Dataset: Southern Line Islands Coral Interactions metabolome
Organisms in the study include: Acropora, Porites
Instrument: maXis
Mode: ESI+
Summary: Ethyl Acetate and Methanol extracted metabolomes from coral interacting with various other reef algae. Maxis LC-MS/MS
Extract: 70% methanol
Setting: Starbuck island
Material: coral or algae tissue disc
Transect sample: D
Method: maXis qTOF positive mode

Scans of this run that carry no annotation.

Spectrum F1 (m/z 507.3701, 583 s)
107.968 (15) 110.862 (13) 118.961 (15) 163.126 (14) 165.125 (14) 166.951 (13) 167.074 (15) 184.894 (16) 207.097 (13) 242.289 (15) 243.171 (13) 254.282 (24) 255.284 (13) 263.018 (13) 282.315 (19) 286.315 (30) 309.174 (17) 322.238 (14) 324.371 (14) 333.282 (13) 351.253 (15) 371.156 (23) 395.234 (39) 395.259 (29) 396.232 (26) 437.328 (14) 445.236 (16) 464.518 (13) 470.552 (14) 471.766 (16) 488.240 (14) 492.551 (34) 504.258 (16) 504.462 (21) 505.338 (100) 505.402 (30)

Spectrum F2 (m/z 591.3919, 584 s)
125.100 (14) 153.089 (14) 153.185 (14) 181.028 (16) 190.044 (14) 193.059 (13) 211.076 (14) 213.073 (13) 235.147 (13) 236.147 (13) 244.938 (14) 254.883 (14) 267.130 (13) 267.276 (16) 323.211 (13) 334.242 (13) 341.927 (13) 351.175 (15) 383.255 (13) 391.012 (13) 419.237 (21) 434.428 (13) 479.272 (17) 480.264 (20) 489.429 (19) 531.365 (93) 532.368 (25) 534.199 (15) 588.153 (14) 588.361 (14) 588.399 (14) 588.469 (25) 588.497 (26) 589.415 (17) 589.484 (27) 591.388 (100)

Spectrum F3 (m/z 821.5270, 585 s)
117.091 (22) 159.039 (20) 165.089 (22) 173.154 (28) 185.134 (25) 209.194 (24) 215.125 (20) 217.051 (27) 242.222 (29) 303.150 (24) 307.197 (20) 309.245 (21) 325.095 (26) 349.201 (27) 350.146 (21) 353.222 (21) 359.181 (22) 361.268 (22) 466.532 (66) 467.542 (26) 488.472 (26) 517.271 (20) 519.369 (21) 535.531 (23) 551.091 (24) 583.893 (22) 605.389 (33) 654.428 (25) 715.424 (22) 724.476 (21) 777.012 (21) 804.542 (36) 818.543 (33) 819.504 (61) 819.543 (25) 821.523 (100)

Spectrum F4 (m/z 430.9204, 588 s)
123.115 (13) 137.095 (14) 143.144 (14) 158.963 (56) 175.907 (11) 191.124 (12) 197.080 (11) 203.107 (13) 205.126 (15) 207.213 (12) 226.954 (100) 228.947 (12) 234.162 (12) 234.263 (11) 235.132 (22) 252.885 (11) 263.195 (11) 294.931 (11) 297.079 (15) 303.154 (14) 307.159 (12) 315.178 (12) 333.282 (11) 360.326 (14) 361.128 (16) 371.297 (12) 375.146 (15) 389.196 (12) 391.028 (16) 414.277 (12) 422.239 (15) 428.315 (12) 429.212 (12) 429.312 (24) 429.326 (25) 429.384 (17)

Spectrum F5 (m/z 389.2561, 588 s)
96.089 (57) 107.086 (56) 123.040 (57) 123.084 (57) 133.074 (67) 149.021 (64) 150.126 (64) 163.149 (59) 167.108 (50) 184.885 (69) 193.081 (60) 219.052 (51) 228.120 (46) 229.104 (64) 237.105 (43) 242.157 (61) 246.154 (50) 261.290 (61) 275.133 (47) 275.172 (63) 277.153 (73) 287.169 (51) 288.781 (64) 289.149 (63) 317.213 (59) 319.233 (56) 326.148 (49) 327.166 (71) 331.187 (44) 333.169 (73) 333.198 (56) 334.158 (63) 371.827 (44) 387.133 (71) 387.199 (57) 387.242 (100)

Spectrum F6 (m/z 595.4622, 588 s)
133.083 (19) 155.177 (18) 158.963 (20) 177.091 (21) 189.170 (16) 190.126 (32) 205.163 (16) 219.173 (18) 225.076 (26) 251.242 (16) 252.877 (24) 253.873 (17) 262.107 (45) 263.105 (27) 264.123 (100) 265.127 (21) 283.321 (17) 299.199 (19) 303.234 (18) 306.242 (17) 320.853 (20) 337.218 (21) 347.169 (21) 360.183 (18) 389.227 (16) 420.335 (17) 433.254 (17) 447.711 (19) 460.413 (29) 483.269 (17) 491.481 (16) 507.355 (17) 541.601 (25) 560.292 (18) 592.373 (17) 593.388 (22)

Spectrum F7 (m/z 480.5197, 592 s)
97.085 (3) 102.092 (3) 123.117 (6) 139.108 (3) 142.167 (3) 153.050 (3) 171.133 (3) 226.255 (3) 228.232 (5) 235.132 (3) 238.126 (4) 240.275 (3) 248.235 (3) 251.034 (4) 254.282 (18) 255.280 (5) 256.265 (9) 257.262 (3) 258.280 (7) 267.118 (3) 279.152 (3) 282.316 (5) 289.214 (4) 333.068 (3) 343.235 (3) 352.138 (3) 392.292 (3) 403.356 (3) 417.221 (3) 419.314 (3) 457.246 (4) 464.521 (5) 465.524 (3) 477.308 (4) 478.530 (3) 480.513 (100)

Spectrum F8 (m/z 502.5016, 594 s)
107.091 (44) 111.046 (39) 112.076 (48) 133.083 (49) 139.015 (42) 139.071 (38) 179.073 (59) 182.052 (45) 189.167 (47) 195.101 (47) 217.124 (40) 226.961 (81) 227.952 (39) 232.894 (38) 252.883 (46) 297.058 (40) 315.175 (40) 333.282 (42) 353.248 (55) 361.314 (38) 365.206 (41) 385.416 (43) 389.232 (66) 389.907 (38) 391.205 (39) 405.249 (39) 411.277 (45) 443.347 (75) 458.277 (40) 468.913 (50) 485.394 (42) 499.345 (72) 499.434 (48) 500.355 (41) 500.449 (41) 500.527 (100)

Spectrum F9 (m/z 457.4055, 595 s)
106.086 (64) 109.102 (100) 118.082 (74) 121.061 (66) 135.121 (64) 170.082 (76) 175.074 (67) 204.093 (78) 221.075 (69) 221.104 (69) 224.059 (62) 233.116 (69) 238.117 (71) 241.047 (60) 247.204 (78) 248.213 (62) 249.063 (79) 249.114 (67) 254.152 (62) 263.063 (74) 265.104 (79) 269.229 (64) 281.084 (71) 286.805 (64) 320.070 (72) 348.190 (74) 364.871 (69) 371.290 (64) 387.282 (60) 391.130 (88) 392.214 (64) 393.263 (62) 401.306 (66) 419.251 (78) 455.316 (66) 455.384 (74)

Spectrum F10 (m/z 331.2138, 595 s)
110.108 (11) 113.058 (14) 123.084 (10) 144.096 (11) 168.038 (13) 171.005 (10) 177.160 (8) 178.054 (11) 186.209 (11) 203.099 (8) 204.175 (9) 218.093 (8) 235.123 (11) 240.264 (8) 258.861 (10) 263.105 (8) 320.148 (2) 331.211 (100)

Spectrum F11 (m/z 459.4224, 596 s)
98.105 (11) 127.053 (9) 129.050 (10) 143.078 (14) 147.045 (9) 153.049 (10) 161.040 (11) 176.115 (11) 193.083 (9) 215.082 (9) 218.078 (10) 238.108 (10) 240.979 (11) 249.177 (11) 254.114 (10) 263.179 (10) 268.821 (11) 300.370 (11) 307.149 (10) 331.210 (12) 344.161 (9) 345.191 (9) 346.750 (10) 361.226 (10) 369.206 (11) 373.213 (10) 373.352 (10) 389.278 (9) 405.293 (10) 427.190 (12) 433.304 (11) 441.262 (9) 443.355 (12) 457.291 (10) 457.319 (16) 459.416 (100)

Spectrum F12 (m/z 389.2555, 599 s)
111.115 (53) 119.087 (52) 123.078 (55) 123.122 (62) 172.121 (51) 177.123 (51) 184.885 (64) 187.005 (53) 191.069 (42) 193.082 (42) 205.115 (59) 213.107 (41) 215.105 (45) 225.073 (47) 235.108 (42) 235.135 (45) 236.137 (52) 249.154 (51) 255.165 (44) 269.163 (56) 270.140 (44) 275.132 (73) 275.172 (45) 277.130 (49) 285.179 (47) 301.143 (45) 307.152 (47) 329.173 (48) 331.159 (42) 331.188 (42) 333.124 (53) 341.192 (51) 344.179 (52) 345.158 (44) 387.202 (48) 387.254 (100)

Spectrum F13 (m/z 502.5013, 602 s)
97.061 (25) 109.102 (35) 119.092 (27) 153.109 (29) 158.961 (31) 165.092 (27) 219.105 (30) 227.054 (27) 231.112 (26) 233.028 (30) 248.172 (25) 271.159 (26) 275.170 (27) 276.994 (25) 299.092 (27) 301.130 (26) 333.147 (25) 341.184 (28) 359.198 (27) 368.358 (41) 371.186 (35) 375.293 (26) 388.180 (27) 403.204 (25) 415.388 (27) 429.336 (31) 430.256 (29) 443.271 (28) 475.295 (25) 485.367 (35) 485.412 (27) 499.434 (25) 500.284 (31) 500.518 (44) 500.609 (28) 502.496 (100)

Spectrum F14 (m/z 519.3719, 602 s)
137.057 (23) 147.081 (20) 158.959 (20) 163.140 (22) 192.135 (25) 221.107 (19) 237.822 (19) 249.267 (21) 250.107 (27) 251.094 (23) 270.111 (23) 282.106 (19) 291.221 (21) 314.888 (20) 333.209 (21) 337.165 (19) 346.858 (21) 349.234 (22) 371.984 (22) 375.329 (19) 387.184 (20) 389.333 (20) 407.237 (58) 408.287 (20) 422.254 (20) 455.383 (29) 456.178 (20) 499.416 (24) 516.447 (27) 517.228 (29) 517.286 (21) 517.373 (86) 517.448 (57) 517.542 (27) 517.847 (23) 519.368 (100)

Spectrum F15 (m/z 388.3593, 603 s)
107.086 (84) 125.093 (52) 149.023 (100) 176.967 (58) 184.891 (53) 188.973 (52) 195.115 (87) 197.083 (68) 222.115 (61) 225.994 (55) 226.958 (55) 227.135 (69) 232.042 (82) 235.102 (48) 240.176 (63) 252.097 (50) 253.133 (74) 256.120 (64) 263.160 (50) 304.149 (69) 305.181 (79) 309.175 (50) 315.189 (53) 319.212 (48) 321.242 (50) 327.191 (60) 329.123 (73) 331.196 (68) 332.180 (61) 333.162 (52) 343.202 (56) 343.227 (52) 347.262 (48) 370.822 (66) 373.241 (55) 386.292 (74)

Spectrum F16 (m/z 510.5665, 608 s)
109.102 (6) 120.089 (6) 125.062 (7) 164.096 (7) 193.118 (6) 222.091 (6) 254.285 (16) 257.275 (6) 258.276 (8) 265.143 (6) 282.319 (10) 286.314 (9) 329.199 (6) 363.177 (6) 371.152 (6) 384.940 (6) 389.192 (6) 390.226 (6) 397.237 (19) 398.235 (14) 408.440 (6) 441.325 (6) 469.336 (22) 470.338 (13) 477.289 (7) 492.552 (19) 507.332 (14) 507.528 (7) 508.141 (6) 508.330 (13) 508.545 (23) 510.561 (100)

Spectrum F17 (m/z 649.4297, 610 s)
150.129 (10) 158.958 (18) 165.163 (11) 168.053 (11) 171.120 (13) 190.126 (25) 191.121 (10) 203.150 (9) 211.035 (10) 226.949 (52) 228.971 (9) 242.926 (17) 243.946 (12) 251.147 (10) 286.137 (18) 321.173 (11) 322.175 (10) 351.227 (19) 360.215 (30) 375.243 (15) 378.224 (20) 379.265 (16) 406.219 (13) 447.358 (10) 466.535 (15) 490.360 (13) 499.451 (10) 520.635 (10) 533.452 (15) 533.967 (11) 588.461 (10) 646.470 (12) 646.550 (14) 647.449 (11) 647.521 (10) 649.426 (100)

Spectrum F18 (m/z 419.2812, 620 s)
123.045 (34) 125.022 (19) 127.037 (17) 158.961 (14) 161.101 (19) 180.076 (15) 183.061 (19) 184.072 (14) 191.066 (13) 196.070 (18) 205.152 (18) 207.133 (18) 221.117 (19) 235.096 (16) 263.205 (18) 265.110 (17) 281.114 (18) 290.220 (13) 293.132 (14) 294.139 (15) 301.310 (14) 321.203 (17) 330.168 (15) 331.301 (14) 333.257 (15) 349.175 (14) 357.238 (15) 371.254 (13) 377.200 (17) 401.306 (23) 405.261 (13) 417.217 (20) 417.257 (30) 417.300 (26) 417.336 (44) 419.277 (100)

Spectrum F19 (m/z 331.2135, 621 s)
73.002 (24) 123.118 (22) 125.115 (13) 165.087 (13) 177.025 (12) 194.088 (6) 196.117 (20) 217.092 (2) 219.093 (16) 253.081 (15) 263.184 (21) 271.087 (18) 271.143 (20) 272.156 (16) 275.110 (9) 275.836 (14) 291.133 (13) 314.168 (10) 315.687 (5) 329.198 (15) 331.209 (100)

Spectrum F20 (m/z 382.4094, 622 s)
73.963 (20) 99.080 (18) 107.964 (19) 109.102 (19) 114.129 (17) 116.051 (15) 122.106 (22) 130.118 (21) 140.143 (21) 147.115 (19) 158.156 (86) 159.157 (16) 161.134 (14) 162.139 (15) 163.078 (15) 167.147 (20) 183.061 (18) 219.208 (16) 225.076 (16) 236.159 (14) 239.095 (21) 240.096 (19) 245.072 (15) 249.178 (17) 259.162 (19) 267.123 (18) 269.098 (21) 284.146 (14) 296.119 (16) 313.069 (15) 313.157 (15) 315.203 (17) 342.119 (17) 343.183 (17) 362.222 (18) 382.404 (100)

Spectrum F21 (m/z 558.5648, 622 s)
123.091 (18) 153.067 (16) 158.964 (36) 163.078 (15) 178.171 (20) 179.113 (15) 195.098 (16) 221.072 (15) 226.947 (15) 258.278 (15) 286.287 (17) 289.150 (17) 289.319 (15) 330.881 (16) 337.156 (18) 375.208 (18) 376.350 (17) 397.200 (15) 415.287 (16) 423.717 (21) 447.287 (17) 450.259 (16) 473.434 (15) 485.368 (15) 497.332 (20) 503.388 (16) 513.390 (15) 515.316 (16) 524.350 (15) 555.348 (25) 555.402 (31) 555.473 (36) 555.479 (66) 556.340 (24) 556.469 (33) 558.563 (100)

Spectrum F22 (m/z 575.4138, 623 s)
123.047 (10) 180.098 (28) 226.951 (9) 242.920 (10) 251.125 (9) 279.069 (11) 283.870 (10) 294.168 (20) 301.210 (11) 323.159 (10) 445.277 (10) 459.351 (10) 459.421 (18) 460.411 (10) 466.253 (10) 473.428 (12) 476.377 (13) 484.311 (10) 485.389 (10) 492.599 (13) 509.339 (10) 530.358 (10) 535.239 (11) 559.327 (10) 571.511 (12) 571.908 (11) 572.387 (12) 572.476 (11) 573.292 (15) 573.333 (18) 573.412 (23) 573.442 (11) 573.490 (41) 573.581 (18) 573.880 (10) 575.411 (100)

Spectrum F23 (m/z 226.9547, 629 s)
103.033 (79) 109.102 (34) 110.096 (77) 142.949 (70) 143.972 (83) 146.028 (75) 148.119 (77) 173.099 (60) 198.121 (100)

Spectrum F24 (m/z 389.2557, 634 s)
113.071 (35) 123.854 (21) 127.080 (27) 149.024 (26) 156.101 (30) 167.103 (22) 175.148 (29) 177.089 (26) 178.985 (29) 197.122 (35) 203.111 (26) 203.849 (27) 235.129 (24) 251.125 (25) 252.132 (24) 255.150 (30) 257.115 (27) 261.155 (31) 269.157 (22) 275.067 (29) 284.048 (24) 287.123 (22) 294.354 (32) 297.913 (24) 303.227 (20) 308.301 (26) 327.206 (23) 330.147 (24) 331.236 (22) 333.228 (24) 334.278 (25) 359.187 (22) 368.821 (25) 373.232 (21) 387.178 (34) 387.229 (100)

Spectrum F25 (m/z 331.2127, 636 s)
87.999 (31) 101.057 (17) 107.966 (20) 124.086 (19) 125.022 (16) 126.844 (11) 179.195 (18) 181.089 (6) 190.145 (15) 198.129 (21) 233.189 (18) 240.275 (15) 261.110 (8) 273.168 (17) 275.123 (15) 275.156 (17) 329.181 (18) 329.206 (6) 331.209 (100)

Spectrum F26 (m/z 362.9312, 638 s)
90.977 (12) 123.035 (14) 135.118 (14) 158.962 (95) 159.971 (13) 167.072 (14) 193.088 (38) 221.160 (16) 223.100 (11) 225.141 (14) 226.949 (24) 231.123 (12) 233.110 (15) 235.092 (11) 236.140 (14) 245.071 (12) 263.174 (13) 264.193 (14) 268.925 (12) 274.182 (12) 277.139 (16) 289.190 (13) 289.216 (22) 295.147 (11) 296.122 (12) 302.218 (11) 303.115 (16) 305.133 (13) 306.190 (16) 346.213 (18) 349.133 (14) 360.249 (13) 361.168 (24) 361.226 (97) 361.271 (100) 361.370 (13)

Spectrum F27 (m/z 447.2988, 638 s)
95.085 (18) 100.112 (20) 106.951 (24) 121.067 (20) 123.040 (32) 125.021 (22) 175.039 (18) 175.951 (22) 186.110 (26) 205.197 (19) 213.843 (20) 221.154 (18) 233.073 (20) 235.135 (22) 237.120 (18) 249.107 (22) 261.147 (31) 273.163 (21) 277.133 (19) 277.183 (20) 333.285 (20) 343.002 (18) 343.260 (18) 347.218 (21) 357.250 (19) 359.260 (22) 385.298 (20) 385.345 (18) 391.275 (24) 429.302 (19) 430.293 (18) 444.512 (20) 445.241 (85) 445.269 (32) 445.329 (54) 445.363 (100)

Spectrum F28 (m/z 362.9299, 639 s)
127.041 (20) 132.985 (14) 137.052 (19) 158.963 (84) 161.096 (14) 165.050 (14) 165.862 (17) 168.035 (14) 169.087 (17) 179.110 (15) 205.095 (15) 205.160 (16) 207.063 (15) 207.132 (14) 208.897 (19) 226.952 (13) 228.953 (14) 233.109 (29) 249.144 (18) 259.084 (17) 261.180 (29) 284.299 (13) 290.884 (13) 294.173 (15) 295.163 (20) 303.119 (15) 303.154 (29) 304.163 (21) 305.212 (17) 306.245 (14) 319.151 (17) 319.233 (15) 360.270 (24) 361.163 (14) 361.225 (96) 361.270 (100)

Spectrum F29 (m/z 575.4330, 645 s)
105.070 (5) 123.044 (5) 137.137 (4) 153.054 (4) 165.092 (5) 207.182 (8) 231.102 (4) 234.193 (4) 239.073 (4) 240.128 (4) 301.030 (4) 310.310 (4) 332.966 (4) 351.180 (4) 359.255 (4) 361.201 (4) 373.268 (4) 403.291 (4) 421.181 (4) 457.339 (4) 463.303 (19) 464.304 (9) 487.426 (4) 501.384 (4) 507.273 (4) 513.457 (5) 515.415 (4) 517.405 (5) 536.566 (5) 572.439 (5) 572.503 (11) 573.388 (8) 573.446 (9) 573.458 (9) 573.503 (15) 575.426 (100)

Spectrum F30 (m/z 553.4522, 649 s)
53.013 (11) 68.998 (13) 105.124 (13) 109.065 (13) 109.098 (14) 123.038 (12) 125.059 (19) 133.083 (12) 135.042 (13) 137.058 (21) 153.052 (11) 175.153 (12) 179.070 (12) 181.050 (100) 190.170 (14) 219.214 (11) 233.189 (12) 254.285 (18) 263.163 (11) 275.103 (15) 282.321 (19) 284.296 (12) 297.271 (10) 301.275 (12) 309.144 (11) 354.389 (12) 484.350 (10) 487.303 (10) 550.578 (14) 550.623 (27) 550.727 (13) 551.352 (57) 551.612 (10) 551.627 (21) 551.680 (11) 551.717 (20)

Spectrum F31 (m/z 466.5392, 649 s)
109.106 (12) 138.134 (12) 160.195 (9) 163.108 (9) 165.163 (11) 166.062 (9) 169.069 (10) 179.107 (12) 182.127 (12) 191.143 (13) 195.140 (11) 209.067 (10) 235.123 (12) 237.104 (12) 249.060 (12) 254.289 (10) 263.092 (13) 267.113 (9) 295.181 (11) 309.119 (10) 323.182 (13) 337.152 (11) 349.279 (10) 360.225 (11) 366.195 (13) 374.333 (9) 375.239 (11) 378.198 (12) 387.239 (10) 392.154 (11) 403.200 (12) 407.217 (11) 463.262 (11) 463.297 (10) 464.307 (11) 466.535 (100)

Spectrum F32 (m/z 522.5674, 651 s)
110.929 (7) 123.117 (6) 125.006 (5) 191.129 (6) 221.110 (5) 225.109 (5) 253.090 (6) 267.019 (6) 268.295 (6) 284.300 (6) 286.303 (6) 305.254 (6) 309.151 (6) 321.224 (6) 385.283 (7) 387.235 (7) 393.215 (7) 393.373 (7) 410.430 (10) 423.234 (6) 427.853 (6) 437.291 (5) 448.246 (6) 450.250 (5) 460.302 (6) 494.097 (7) 502.271 (5) 506.527 (6) 519.305 (5) 519.836 (5) 520.108 (6) 520.313 (6) 520.372 (5) 520.403 (7) 520.584 (9) 522.560 (100)

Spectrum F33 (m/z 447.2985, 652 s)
134.038 (34) 151.074 (39) 168.937 (33) 209.068 (29) 232.148 (33) 232.205 (36) 237.224 (33) 247.173 (31) 249.146 (35) 251.084 (27) 263.124 (29) 268.296 (30) 290.217 (28) 291.221 (29) 307.191 (32) 321.128 (28) 331.229 (32) 362.279 (29) 378.260 (29) 389.243 (42) 389.336 (42) 389.978 (32) 390.230 (28) 390.293 (36) 390.883 (28) 391.335 (29) 399.230 (32) 401.308 (35) 413.270 (30) 417.366 (27) 430.339 (34) 432.282 (33) 445.230 (81) 445.273 (65) 445.302 (100) 445.367 (91)

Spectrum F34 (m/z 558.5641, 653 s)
107.091 (46) 123.044 (56) 123.078 (49) 123.124 (46) 159.124 (100) 163.116 (54) 164.160 (44) 176.070 (51) 191.140 (42) 218.925 (44) 226.958 (57) 263.124 (76) 291.170 (48) 303.123 (42) 332.262 (45) 333.126 (53) 346.232 (48) 372.868 (45) 373.191 (43) 389.341 (45) 419.283 (48) 461.350 (61) 473.306 (42) 473.418 (44) 483.812 (46) 490.286 (49) 500.452 (45) 524.853 (46) 528.622 (44) 555.384 (44) 555.425 (48) 555.881 (57) 556.504 (67) 556.538 (64)

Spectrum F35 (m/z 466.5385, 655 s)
123.117 (5) 124.042 (5) 139.111 (5) 153.128 (5) 156.165 (6) 163.111 (5) 164.073 (5) 173.138 (6) 175.034 (5) 209.110 (6) 211.122 (5) 219.135 (5) 226.949 (6) 236.134 (6) 237.123 (6) 242.282 (10) 249.186 (6) 273.105 (5) 279.189 (5) 307.240 (5) 314.324 (5) 335.178 (5) 347.949 (5) 350.180 (6) 392.155 (6) 401.304 (5) 404.032 (5) 405.241 (5) 406.211 (5) 445.281 (7) 463.306 (14) 463.374 (7) 464.306 (14) 464.368 (5) 464.673 (5) 466.536 (100)

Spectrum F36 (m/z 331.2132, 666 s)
90.928 (11) 107.089 (16) 123.045 (11) 131.961 (8) 135.114 (18) 193.049 (10) 193.949 (14) 211.214 (15) 240.028 (12) 240.274 (14) 248.166 (6) 249.148 (11) 249.271 (13) 255.156 (13) 275.113 (11) 311.128 (16) 313.192 (14) 329.192 (10) 331.210 (100)

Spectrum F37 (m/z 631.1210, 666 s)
150.097 (11) 158.965 (16) 175.134 (12) 191.187 (11) 193.085 (17) 226.951 (100) 227.950 (16) 237.249 (11) 251.128 (17) 259.976 (12) 263.189 (11) 275.166 (11) 278.135 (18) 331.236 (13) 346.343 (13) 349.268 (12) 362.922 (21) 363.291 (12) 375.151 (11) 392.210 (11) 398.359 (12) 403.206 (13) 427.137 (12) 430.919 (12) 447.392 (11) 449.267 (11) 532.496 (11) 541.538 (15) 613.543 (11) 627.417 (15) 627.505 (16) 627.539 (17) 628.529 (17) 629.358 (15) 629.435 (26) 629.548 (69)

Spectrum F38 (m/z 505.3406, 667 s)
96.924 (34) 172.009 (29) 193.081 (29) 195.098 (28) 200.109 (29) 210.119 (31) 210.154 (28) 231.097 (31) 253.110 (28) 275.156 (31) 308.175 (35) 347.221 (29) 349.149 (28) 393.302 (31) 400.352 (32) 403.244 (31) 417.334 (28) 417.376 (39) 419.282 (29) 442.291 (33) 446.294 (28) 447.232 (29) 447.299 (38) 455.881 (30) 456.527 (28) 457.403 (29) 459.347 (29) 467.819 (33) 485.404 (33) 503.319 (100) 503.363 (57) 503.406 (60) 503.455 (33)

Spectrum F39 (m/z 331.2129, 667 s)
91.055 (10) 108.844 (1) 118.966 (8) 119.085 (10) 123.080 (9) 126.068 (8) 134.107 (14) 148.987 (8) 160.112 (11) 198.126 (9) 200.143 (10) 249.107 (10) 252.790 (8) 263.124 (10) 273.141 (12) 274.176 (10) 275.166 (10) 329.185 (9) 329.235 (8) 331.209 (100)

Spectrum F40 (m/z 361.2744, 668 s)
90.971 (73) 125.062 (51) 155.100 (64) 158.955 (79) 162.065 (100) 173.130 (52) 175.973 (71) 178.993 (65) 184.085 (83) 192.113 (73) 193.044 (64) 201.045 (70) 203.110 (56) 205.152 (64) 221.116 (52) 226.951 (73) 247.151 (54) 261.162 (60) 268.299 (51) 273.159 (65) 288.138 (54) 293.133 (59) 295.123 (51) 295.154 (86) 298.225 (59) 300.253 (59) 303.178 (60) 306.159 (92) 313.188 (56) 331.208 (59) 339.946 (59) 345.183 (64) 359.202 (65) 359.242 (52) 359.281 (57) 361.277 (86)
